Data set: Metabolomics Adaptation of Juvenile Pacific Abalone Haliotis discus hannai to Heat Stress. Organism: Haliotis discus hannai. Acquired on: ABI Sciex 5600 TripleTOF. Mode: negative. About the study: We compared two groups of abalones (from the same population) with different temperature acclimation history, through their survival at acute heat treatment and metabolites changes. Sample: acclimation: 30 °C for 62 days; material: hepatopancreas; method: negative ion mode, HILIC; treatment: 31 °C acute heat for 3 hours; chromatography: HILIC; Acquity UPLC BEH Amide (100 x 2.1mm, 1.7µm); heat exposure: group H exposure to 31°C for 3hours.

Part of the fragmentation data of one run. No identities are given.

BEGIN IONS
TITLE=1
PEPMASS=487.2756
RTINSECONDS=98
71.0132 97
96.9702 97
113.0184 97
116.9254 193
122.9752 483
124.0075 387
124.9733 97
192.0034 97
205.0080 97
215.0148 97
236.0264 97
245.0559 290
250.0417 97
251.0227 97
297.1692 97
313.0821 97
314.0302 83
315.1718 83
318.1953 83
322.1683 83
323.2589 83
326.0188 83
329.1906 97
335.2097 97
336.2191 83
338.0744 83
339.2226 83
341.0965 97
345.1208 83
355.1710 97
382.1847 97
399.2730 97
443.0457 97
443.3149 193
451.3279 97
472.2178 999
END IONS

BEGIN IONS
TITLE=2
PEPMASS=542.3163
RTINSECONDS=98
59.0150 42
79.9564 42
113.0228 42
122.9752 125
124.0090 84
140.0007 42
153.9727 42
166.0479 42
183.0763 42
192.0053 42
232.1091 42
240.9811 42
248.0746 42
256.0483 42
259.2356 84
279.9993 42
300.0931 42
301.2165 42
303.2320 999
304.1185 42
339.1372 42
344.0539 42
349.2108 42
355.0624 42
378.1104 42
396.0558 42
417.0678 42
418.1447 42
443.3238 42
444.1616 42
448.1926 42
466.1937 42
472.2270 167
474.2141 42
487.3031 84
510.1995 84
END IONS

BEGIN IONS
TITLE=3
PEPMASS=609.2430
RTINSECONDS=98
483.2168 147
511.2094 999
533.1964 61
543.2345 115
587.2244 63
END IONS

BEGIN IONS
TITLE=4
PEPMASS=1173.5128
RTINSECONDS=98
317.0907 43
481.1986 51
502.7642 43
507.6570 43
509.1938 51
510.2090 43
511.1872 51
527.1875 43
541.1763 51
547.2379 43
553.1448 51
557.2142 43
559.4523 43
569.1835 51
571.1264 43
574.2507 43
583.1857 43
583.3792 43
584.8464 43
585.2135 999
585.7712 43
586.2270 101
587.0541 43
587.2414 383
587.4185 51
588.2362 51
590.5357 43
601.2111 43
603.1595 43
609.2213 101
622.5190 43
623.1959 43
635.9035 43
645.2327 101
645.4327 43
1075.6967 43
END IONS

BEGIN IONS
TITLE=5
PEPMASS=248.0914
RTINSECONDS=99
59.0161 62
61.9924 31
74.0252 31
79.9602 94
80.9674 125
82.9610 31
85.0320 31
94.9794 31
96.9618 246
100.0371 31
107.0341 94
108.0192 31
112.0389 31
113.0318 31
119.9720 62
122.9767 125
123.9777 31
125.0110 31
131.0562 31
134.0478 999
136.0057 62
140.0389 31
145.0504 31
146.9999 31
150.0277 31
152.0206 31
153.0759 31
155.9810 31
159.0038 31
163.0123 31
168.0002 31
171.9871 31
176.9935 94
184.0015 832
198.0141 62
206.0152 62
END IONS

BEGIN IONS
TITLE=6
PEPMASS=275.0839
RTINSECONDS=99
59.0150 250
79.9577 999
80.9649 999
82.0178 250
85.0087 250
91.0586 250
94.9821 250
95.9460 250
106.9818 250
122.0217 250
122.9752 250
124.0105 749
125.0754 250
135.0617 250
136.0057 500
140.0356 250
151.0588 250
159.0269 250
163.0033 214
165.0064 214
167.0943 250
169.0729 250
170.0813 214
171.0558 250
175.0098 250
183.9977 250
188.9969 250
193.0719 250
195.1512 250
203.0347 250
205.0280 250
213.1579 250
218.0524 250
230.0156 500
233.0649 749
260.0167 250
END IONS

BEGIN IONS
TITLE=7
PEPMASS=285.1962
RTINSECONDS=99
41.9990 104
59.0139 494
83.0506 35
122.9767 111
125.0361 999
225.1566 35
257.0070 95
END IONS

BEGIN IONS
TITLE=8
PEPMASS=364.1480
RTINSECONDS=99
41.9990 516
64.9683 172
74.0252 172
79.9577 344
80.9686 344
94.9808 172
119.0257 172
121.9891 688
122.9798 516
124.0090 344
125.0377 999
127.0524 344
134.0461 172
136.0073 172
146.9641 172
149.0121 172
150.0174 172
164.0366 860
166.0225 172
177.0365 172
189.0085 172
191.9975 172
194.0103 172
201.1528 172
202.0627 172
202.9967 172
205.0159 172
206.0112 172
207.9946 172
222.1324 172
223.1137 172
223.9752 172
225.1566 344
234.1152 172
238.0081 172
298.1462 344
END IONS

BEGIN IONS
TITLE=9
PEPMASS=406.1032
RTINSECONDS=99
61.9858 666
79.9564 333
80.9712 666
91.0545 333
92.0590 333
96.9618 666
106.9818 333
113.0348 666
122.9767 999
123.9808 333
136.0090 333
141.0085 333
163.0249 333
164.0024 333
167.0199 333
181.0587 333
232.0191 333
235.1312 333
244.0207 333
263.9791 285
265.0762 285
266.0770 285
268.0406 285
269.1461 285
270.0552 285
271.0260 333
280.0321 285
287.0220 285
294.0113 285
298.0977 666
302.0510 333
302.1707 333
312.0931 333
326.0060 333
344.0225 333
364.1656 333
END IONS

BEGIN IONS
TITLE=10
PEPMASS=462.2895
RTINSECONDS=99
61.9913 150
79.9564 300
80.9636 300
99.0025 150
106.9775 450
122.9736 599
123.9792 150
136.0040 150
206.0112 150
219.0517 300
220.0158 150
236.1019 300
269.2475 300
283.2655 128
284.2100 128
288.0825 128
298.0419 150
300.1880 150
306.0354 128
310.9695 128
312.1800 128
313.1839 128
314.2393 128
315.1417 128
318.1074 128
328.0161 128
331.1133 128
337.0389 150
339.1992 128
342.2237 128
343.0796 128
371.1769 150
382.0445 128
390.0822 128
418.0670 150
444.2473 999
END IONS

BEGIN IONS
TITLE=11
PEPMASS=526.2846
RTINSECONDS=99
122.9736 52
153.0012 35
203.1749 35
224.0425 35
241.0836 35
242.0424 70
257.2256 87
301.2163 999
444.2532 35
508.2870 35
END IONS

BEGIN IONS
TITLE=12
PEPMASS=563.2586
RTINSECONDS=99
61.9891 51
111.0178 51
119.9812 102
122.9752 780
152.9873 51
236.0285 51
237.0984 51
257.2279 51
260.1277 102
265.0968 51
275.0665 51
276.1490 51
281.2540 51
301.2236 256
302.1390 51
321.0895 51
386.1951 154
407.1826 102
412.1631 51
413.8223 51
423.2174 51
433.1391 51
447.2409 51
448.1806 51
449.1986 102
460.2261 102
463.1944 51
464.2294 51
475.2580 154
476.1653 51
490.2047 256
492.2416 102
501.2337 154
504.2145 154
519.2347 999
526.2617 154
END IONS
